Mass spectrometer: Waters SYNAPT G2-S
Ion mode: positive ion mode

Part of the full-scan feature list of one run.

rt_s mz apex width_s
94 94.966 9.2e2 15
94 616.017 8.7e2 59
94 613.054 6.6e2 23
94 237.183 6.4e2 17
94 432.279 6.0e2 27
96 130.065 7.4e2 30
98 209.115 6.0e2 36
100 395.165 7.4e2 13
100 140.960 6.1e2 13
102 322.180 9.0e2 70
102 829.662 8.1e2 38
102 431.236 7.5e2 13
102 126.077 6.9e2 17
105 597.329 7.6e2 57
105 100.077 6.3e2 21
105 812.136 5.2e2 21
